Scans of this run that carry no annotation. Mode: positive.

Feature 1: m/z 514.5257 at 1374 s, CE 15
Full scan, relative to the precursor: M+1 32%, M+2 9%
```
67.0822:1
91.0528:2
226.2501:4
240.2652:28
241.2685:5
412.1966:2
422.4670:24
423.4633:7
423.4768:2
439.9172:1
466.7811:1
509.6196:2
514.5261:100
```

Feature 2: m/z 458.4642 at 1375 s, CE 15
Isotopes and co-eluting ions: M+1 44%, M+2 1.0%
```
91.0530:4
126.1281:4
212.2335:24
366.4023:58
367.4066:27
368.4072:3
458.4633:100
```

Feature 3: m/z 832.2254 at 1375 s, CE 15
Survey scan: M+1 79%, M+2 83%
```
147.0640:35
207.0278:13
221.0797:25
221.0857:13
222.0781:12
266.9938:47
267.0019:11
281.0456:88
282.0427:15
341.0127:36
342.0156:15
355.0634:100
356.0591:11
356.0670:20
357.0567:18
400.9797:12
415.0319:12
832.2176:30
```

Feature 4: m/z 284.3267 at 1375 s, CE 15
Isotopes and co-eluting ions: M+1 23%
```
155.0809:4
179.0820:5
213.0313:5
221.0869:4
225.0820:4
237.0348:8
240.2259:10
250.9623:3
270.0746:4
284.3267:100
```

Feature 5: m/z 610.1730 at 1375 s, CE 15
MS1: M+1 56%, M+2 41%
```
73.0469:9
147.0628:15
148.0635:8
207.0269:7
221.0804:33
266.9937:52
281.0481:53
282.0466:17
283.0409:7
308.1313:7
355.0640:100
356.0616:24
356.0704:12
357.0621:19
400.9733:20
415.0284:7
417.0224:7
560.9068:6
```

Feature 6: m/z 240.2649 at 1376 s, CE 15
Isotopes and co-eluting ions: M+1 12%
```
97.9899:37
140.9629:20
150.0875:57
168.1733:27
173.0496:63
174.1025:56
183.1017:35
191.0039:30
194.1524:23
213.1293:47
226.1065:48
240.2652:100
```

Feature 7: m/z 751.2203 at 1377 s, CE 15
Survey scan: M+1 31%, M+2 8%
```
62.9796:83
103.0159:88
105.0578:64
166.0396:80
306.0325:52
339.1670:57
378.0943:65
383.2974:72
391.4276:91
469.5754:97
483.9410:61
515.9954:77
538.4235:100
541.0568:93
616.5516:64
623.7820:62
642.1278:59
751.2184:78
```

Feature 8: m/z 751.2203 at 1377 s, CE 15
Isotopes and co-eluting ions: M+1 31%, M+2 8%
```
209.1877:49
282.3084:67
286.7307:88
346.9376:51
380.3107:51
413.9523:58
517.9039:100
522.6198:42
575.4901:86
606.5262:60
617.0424:61
652.3960:44
659.5854:47
675.4244:61
706.7189:56
719.1613:68
726.2985:77
751.2095:91
```

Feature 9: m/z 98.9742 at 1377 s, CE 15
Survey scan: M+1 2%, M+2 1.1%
```
76.9272:37
78.1001:47
81.9634:37
85.8670:51
85.8803:39
88.9012:49
97.1338:100
```

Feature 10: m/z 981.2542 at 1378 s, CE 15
```
147.0637:23
207.0289:36
221.0805:38
266.9938:17
281.0457:100
282.0478:20
341.0126:48
355.0617:27
355.0687:17
356.0607:21
357.0640:19
415.0322:17
429.0795:44
429.0867:20
430.0865:30
503.0963:27
981.2402:19
981.2681:30
```

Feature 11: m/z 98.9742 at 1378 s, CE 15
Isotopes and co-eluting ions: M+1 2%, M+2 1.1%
```
65.0297:100
```

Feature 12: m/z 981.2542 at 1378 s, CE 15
```
147.0650:21
207.0277:13
208.0345:22
221.0807:56
222.0800:16
223.0782:15
281.0476:100
282.0475:25
283.0432:20
341.0118:39
342.0106:23
355.0638:68
355.0720:15
356.0641:27
429.0790:55
430.0800:22
503.1036:28
981.2495:24
```

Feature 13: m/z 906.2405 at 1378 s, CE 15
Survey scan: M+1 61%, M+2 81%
```
73.0459:11
207.0287:19
221.0808:57
223.0796:10
266.9939:20
281.0493:35
282.0482:13
341.0131:41
342.0108:21
343.0086:15
355.0645:100
356.0669:13
357.0607:10
429.0805:88
430.0829:25
431.0754:14
906.2360:14
906.2530:28
```

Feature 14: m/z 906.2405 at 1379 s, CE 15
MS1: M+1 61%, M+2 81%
```
147.0640:17
207.0298:35
221.0813:59
266.9980:11
281.0462:49
282.0482:19
283.0428:12
341.0139:42
342.0104:20
355.0633:100
356.0683:14
357.0650:10
415.0340:17
429.0831:71
430.0833:29
431.0779:11
577.1121:10
906.2332:32
```

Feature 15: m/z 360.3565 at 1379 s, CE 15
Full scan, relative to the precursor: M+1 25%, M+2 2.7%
```
91.0529:13
268.2950:47
269.2983:9
269.3040:2
360.3564:100
```

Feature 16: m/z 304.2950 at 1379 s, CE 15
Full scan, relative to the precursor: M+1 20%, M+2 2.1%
```
91.0535:33
92.0564:2
184.8291:2
212.2338:43
213.2376:8
237.1042:2
304.2961:100
```

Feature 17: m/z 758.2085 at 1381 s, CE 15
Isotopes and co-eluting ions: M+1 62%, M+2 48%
```
147.0643:29
207.0293:22
221.0798:14
281.0464:100
282.0470:31
283.0418:11
326.9605:12
341.0108:39
341.0177:19
342.0102:18
355.0667:22
356.0624:8
415.0287:28
429.0791:16
431.0777:9
503.1000:8
504.0992:8
758.2065:24
```

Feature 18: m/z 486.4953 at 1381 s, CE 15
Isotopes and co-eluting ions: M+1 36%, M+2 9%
```
91.0511:3
211.1026:3
212.2325:5
213.2340:3
240.2666:9
240.2711:5
289.0969:4
326.2613:2
371.2582:3
376.4053:3
394.4326:59
394.4863:3
395.4406:14
396.4414:3
400.9764:3
460.2586:3
486.4949:100
```

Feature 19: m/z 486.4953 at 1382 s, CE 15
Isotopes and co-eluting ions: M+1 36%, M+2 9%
```
91.0535:3
212.2325:11
226.2481:2
240.2636:17
351.2498:2
365.7412:3
376.2716:2
394.4326:47
395.4351:17
396.4411:2
486.4938:100
```

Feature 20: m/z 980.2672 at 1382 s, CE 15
```
73.0460:15
147.0642:22
207.0283:63
221.0809:53
222.0825:23
281.0473:100
282.0495:43
326.9609:15
341.0116:77
355.0615:24
355.0710:21
356.0611:24
357.0571:13
415.0300:26
429.0810:67
431.0768:16
503.0952:20
980.2615:43
```

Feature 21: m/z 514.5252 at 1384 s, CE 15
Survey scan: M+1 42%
```
112.9684:2
113.0484:2
180.9514:2
226.2492:2
240.2649:28
241.2651:3
292.1201:2
299.9483:3
329.8992:2
333.6963:2
399.1376:3
422.4649:35
423.4456:2
423.4677:10
424.4758:2
425.4763:2
452.4769:2
514.5249:100
```

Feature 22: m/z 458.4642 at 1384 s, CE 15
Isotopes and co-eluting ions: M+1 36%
```
212.2343:25
213.2386:3
235.9438:3
311.9452:2
354.3242:3
366.4038:39
367.4073:19
375.4014:2
379.3693:2
412.4897:2
420.0386:2
437.7933:2
443.5073:2
458.4642:100
```

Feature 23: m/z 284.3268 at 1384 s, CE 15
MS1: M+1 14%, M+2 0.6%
```
79.0549:5
116.0701:5
169.0773:5
177.1265:4
198.9723:10
225.9108:3
264.1070:6
284.3266:100
```

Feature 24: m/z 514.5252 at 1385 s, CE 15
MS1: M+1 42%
```
91.0528:5
226.2474:4
234.2814:2
240.2657:23
277.2808:2
422.4648:45
423.4682:15
514.5256:100
```

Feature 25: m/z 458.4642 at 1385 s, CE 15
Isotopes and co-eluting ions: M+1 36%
```
91.0521:3
198.2213:4
212.2345:30
225.1772:3
366.4025:48
367.4059:17
368.4055:3
458.4636:100
```

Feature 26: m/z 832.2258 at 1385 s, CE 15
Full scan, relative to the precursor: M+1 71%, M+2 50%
```
147.0636:13
149.0421:7
207.0304:10
221.0799:36
266.9954:34
267.9943:13
281.0462:66
282.0488:10
283.0417:8
295.1040:8
341.0117:29
355.0633:100
356.0602:27
356.0694:25
357.0613:18
429.0764:13
429.0858:13
832.2272:27
```

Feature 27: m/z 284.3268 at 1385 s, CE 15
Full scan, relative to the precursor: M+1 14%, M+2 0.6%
```
130.0625:5
174.0866:10
184.0329:4
186.9702:5
194.9706:4
195.1465:10
201.1239:4
206.0980:4
211.1086:6
214.1469:4
226.2038:7
227.1393:9
250.9658:6
266.9921:5
284.3243:100
```

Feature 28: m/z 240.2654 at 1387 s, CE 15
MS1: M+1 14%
```
99.9766:9
115.0511:10
128.0641:13
134.0939:8
140.9674:9
142.1528:13
154.0974:8
158.9765:12
186.2242:27
189.0992:11
198.1006:24
202.1046:14
202.9944:13
240.2664:100
```

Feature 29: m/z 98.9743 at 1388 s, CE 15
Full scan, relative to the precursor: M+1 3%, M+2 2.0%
```
52.9945:20
59.0727:16
68.0713:14
83.0215:44
85.9585:19
86.9204:35
91.9858:100
```

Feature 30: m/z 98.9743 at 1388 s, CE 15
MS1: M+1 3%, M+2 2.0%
```
78.0545:100
```

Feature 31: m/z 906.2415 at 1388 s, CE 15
```
147.0641:22
207.0275:35
221.0816:73
222.0858:16
231.2357:18
266.9938:21
267.9908:17
281.0460:64
341.0128:100
342.0107:18
343.0081:17
355.0623:83
356.0621:17
356.0710:15
400.9787:14
429.0810:85
430.0820:59
906.2425:33
```

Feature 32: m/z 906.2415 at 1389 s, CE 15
```
147.0638:19
207.0272:21
221.0813:49
266.9956:32
281.0468:60
282.0450:10
326.9605:10
341.0111:100
342.0096:24
343.0062:16
355.0625:50
355.0692:46
356.0633:23
356.0718:11
357.0699:12
429.0811:58
430.0874:35
906.2401:33
```

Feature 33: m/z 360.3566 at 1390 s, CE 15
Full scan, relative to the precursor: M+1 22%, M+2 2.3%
```
91.0527:11
268.2948:47
269.2983:9
360.3564:100
```

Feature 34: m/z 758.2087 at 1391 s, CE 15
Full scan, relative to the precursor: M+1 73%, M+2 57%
```
147.0646:12
207.0316:15
221.0808:26
222.0823:6
281.0466:100
282.0475:23
283.0417:11
326.9634:12
341.0131:39
342.0150:17
343.0074:7
355.0653:19
415.0261:11
416.0285:8
429.0810:19
503.0937:9
503.1048:8
758.2090:27
```

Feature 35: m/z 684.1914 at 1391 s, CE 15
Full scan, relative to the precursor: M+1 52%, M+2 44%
```
147.0633:15
207.0302:27
221.0804:31
222.0864:12
266.9958:17
281.0472:13
324.9835:10
341.0122:100
342.0119:24
343.0060:14
355.0609:12
355.0681:13
356.0658:11
400.9793:16
429.0839:42
430.0826:17
431.0785:16
684.1906:25
```

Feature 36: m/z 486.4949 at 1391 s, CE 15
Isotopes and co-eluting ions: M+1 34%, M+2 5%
```
91.0534:8
172.7984:2
212.2341:16
213.7990:2
228.2039:3
240.2667:13
248.0415:2
301.1871:3
313.1781:3
314.1184:2
365.1436:2
393.0698:2
394.4317:46
395.4359:20
404.1532:8
415.3759:4
456.1946:2
486.4944:100
```

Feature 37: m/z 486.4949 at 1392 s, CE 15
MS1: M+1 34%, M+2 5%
```
240.2644:9
321.1330:2
394.4343:55
395.4309:7
395.4420:9
397.7536:2
486.4956:100
```

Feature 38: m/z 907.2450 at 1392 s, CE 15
```
73.0470:20
147.0650:25
207.0288:30
208.0289:14
221.0801:55
266.9955:28
281.0444:63
341.0139:81
342.0110:26
343.0127:20
344.0172:13
355.0642:100
356.0636:28
357.0663:22
429.0840:54
430.0846:17
431.0813:23
907.2430:62
```

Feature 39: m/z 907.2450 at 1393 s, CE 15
```
73.0466:16
147.0657:27
207.0293:30
221.0801:62
281.0468:79
341.0136:100
342.0113:19
343.0114:16
355.0665:86
356.0649:27
400.9742:22
429.0760:44
429.0853:47
430.0846:34
432.0776:19
537.8026:16
907.2356:34
907.2502:44
```

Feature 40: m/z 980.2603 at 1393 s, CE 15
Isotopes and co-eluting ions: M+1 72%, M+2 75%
```
207.0282:17
221.0807:46
222.0801:19
266.9959:17
281.0459:100
282.0454:21
282.0506:15
283.0464:13
341.0119:74
342.0107:17
355.0634:56
415.0358:11
429.0790:66
430.0782:11
431.0830:11
503.0985:10
504.0953:11
980.2583:65
```

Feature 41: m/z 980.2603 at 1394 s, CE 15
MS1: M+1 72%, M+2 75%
```
147.0638:23
207.0289:21
221.0813:55
266.9971:18
281.0475:100
282.0419:15
282.0484:40
326.9634:17
341.0133:97
355.0640:99
356.0635:32
357.0610:15
415.0331:22
429.0817:65
430.0835:25
503.1001:34
504.1049:20
980.2557:42
```

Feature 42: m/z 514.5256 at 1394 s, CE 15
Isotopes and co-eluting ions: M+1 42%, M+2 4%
```
240.2657:27
241.2685:3
422.4649:54
423.4589:4
423.4702:15
424.4713:3
460.8229:3
514.5265:100
```

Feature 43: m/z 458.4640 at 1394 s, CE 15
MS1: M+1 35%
```
198.2179:4
212.2342:24
213.2402:7
231.2379:8
330.8390:3
366.4032:80
367.4050:23
458.4638:100
```

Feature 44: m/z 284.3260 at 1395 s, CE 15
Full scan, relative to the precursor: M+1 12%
```
65.9807:13
106.0853:4
116.9330:4
156.1356:5
198.0358:4
204.9748:3
212.0473:4
218.0661:4
229.9910:6
241.2378:6
244.2015:7
250.9659:5
253.0823:6
284.3289:100
```

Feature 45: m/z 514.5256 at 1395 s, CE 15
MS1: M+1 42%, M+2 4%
```
65.0383:3
240.2596:4
240.2673:23
270.8191:2
422.4652:47
423.4701:21
424.4688:2
514.5253:100
```

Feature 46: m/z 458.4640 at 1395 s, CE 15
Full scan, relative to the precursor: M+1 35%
```
54.9356:3
91.0533:6
198.2183:4
212.2336:26
213.2391:3
366.4036:52
367.2697:2
367.4039:12
367.4125:8
458.4644:100
```

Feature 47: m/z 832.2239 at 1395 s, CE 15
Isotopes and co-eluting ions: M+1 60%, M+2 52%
```
147.0616:19
207.0279:19
221.0804:29
223.0777:12
266.9932:38
281.0470:66
282.0417:15
282.0511:8
341.0125:16
355.0628:100
356.0668:25
357.0646:12
358.0585:9
400.9801:11
415.0226:13
429.0792:9
430.0868:8
832.2255:27
```

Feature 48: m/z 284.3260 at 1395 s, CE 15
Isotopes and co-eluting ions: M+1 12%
```
50.9713:7
64.0831:5
107.0748:5
112.0617:5
125.0457:3
134.9885:2
141.9627:3
165.0684:3
186.0795:3
192.9757:5
201.8337:12
215.1008:2
217.0623:4
224.9280:5
225.1078:2
237.1041:2
246.8557:5
284.3262:100
```

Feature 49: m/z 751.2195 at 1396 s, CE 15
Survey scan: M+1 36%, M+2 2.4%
```
51.0259:39
162.0879:100
164.1062:70
221.7727:38
248.7548:35
303.2406:38
316.1143:39
317.1589:49
327.1966:55
337.1723:88
355.9021:46
463.8682:45
464.3772:59
527.1517:52
545.6891:42
618.3516:37
630.3968:44
669.5927:49
```

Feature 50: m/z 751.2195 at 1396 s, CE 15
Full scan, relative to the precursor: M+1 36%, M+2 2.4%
```
112.8959:84
163.9257:46
210.7904:68
227.1987:52
231.2756:45
257.9632:96
329.8360:91
342.3043:77
391.0861:55
446.8667:52
485.0772:62
518.1388:48
611.4305:89
647.2824:100
670.4185:64
694.1670:61
735.4823:55
751.2192:52
```

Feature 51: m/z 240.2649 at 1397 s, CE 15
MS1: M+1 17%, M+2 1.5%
```
52.0266:18
67.0112:14
69.9039:10
93.0685:17
98.9764:15
105.0545:14
106.9753:16
109.8719:25
115.0969:21
120.9312:24
128.8536:10
147.0270:30
168.8764:24
178.2179:11
187.1155:11
235.9355:15
240.2628:100
240.2683:86
```

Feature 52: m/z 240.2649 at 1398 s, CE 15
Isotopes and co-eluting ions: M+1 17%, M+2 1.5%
```
98.9682:10
98.9740:5
112.0040:9
118.9602:8
140.9660:10
154.0625:6
164.0702:6
200.0264:8
202.1017:6
202.9503:9
226.0406:10
240.2650:100
```

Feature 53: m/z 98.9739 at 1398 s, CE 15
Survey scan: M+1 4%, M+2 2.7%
```
51.7561:43
52.2075:89
53.6044:56
53.8893:72
59.6279:44
64.2399:49
64.5904:86
70.5522:81
72.9688:100
73.0786:78
75.1520:67
76.6054:47
77.2503:53
78.4424:97
79.6471:44
84.4410:56
85.4865:44
86.3500:56
```

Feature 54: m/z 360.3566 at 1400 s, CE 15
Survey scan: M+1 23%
```
91.0534:16
268.2947:51
269.2985:12
360.3560:100
```

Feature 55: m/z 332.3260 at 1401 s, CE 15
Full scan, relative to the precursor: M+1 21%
```
91.0534:20
240.2651:47
241.2686:9
332.3259:100
```

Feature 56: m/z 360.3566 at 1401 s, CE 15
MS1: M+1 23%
```
91.0527:16
268.2949:38
269.2982:12
360.3564:100
```

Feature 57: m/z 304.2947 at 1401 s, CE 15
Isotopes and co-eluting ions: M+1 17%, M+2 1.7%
```
65.0381:3
91.0533:26
92.0576:4
118.0631:3
212.2334:56
213.2318:3
213.2374:4
304.2950:100
```

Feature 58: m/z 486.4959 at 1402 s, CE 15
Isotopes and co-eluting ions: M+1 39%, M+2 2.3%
```
58.0649:4
165.0649:2
212.2384:3
237.0783:3
240.2650:19
241.2675:4
336.1493:4
371.1615:2
394.4341:58
395.4295:5
395.4397:13
399.3021:4
411.8412:2
416.4005:3
486.4955:100
```

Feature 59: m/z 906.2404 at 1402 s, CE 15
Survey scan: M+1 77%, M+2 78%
```
207.0273:32
221.0805:69
222.0783:11
266.9966:15
281.0470:68
282.0359:10
282.0464:12
341.0126:100
342.0114:16
343.0089:9
355.0616:60
356.0632:20
357.0652:11
358.0593:11
400.9749:10
429.0795:65
430.0808:26
431.0781:9
```

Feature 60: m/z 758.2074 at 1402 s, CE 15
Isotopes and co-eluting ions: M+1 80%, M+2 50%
```
147.0620:24
207.0300:13
221.0815:22
266.9932:11
281.0463:100
282.0475:37
283.0467:17
326.9582:12
341.0124:37
342.0076:9
342.0163:14
343.0154:8
355.0631:22
415.0307:19
429.0753:9
503.0979:15
504.1042:9
758.2083:20
```

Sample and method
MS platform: Waters SYNAPT G2-S
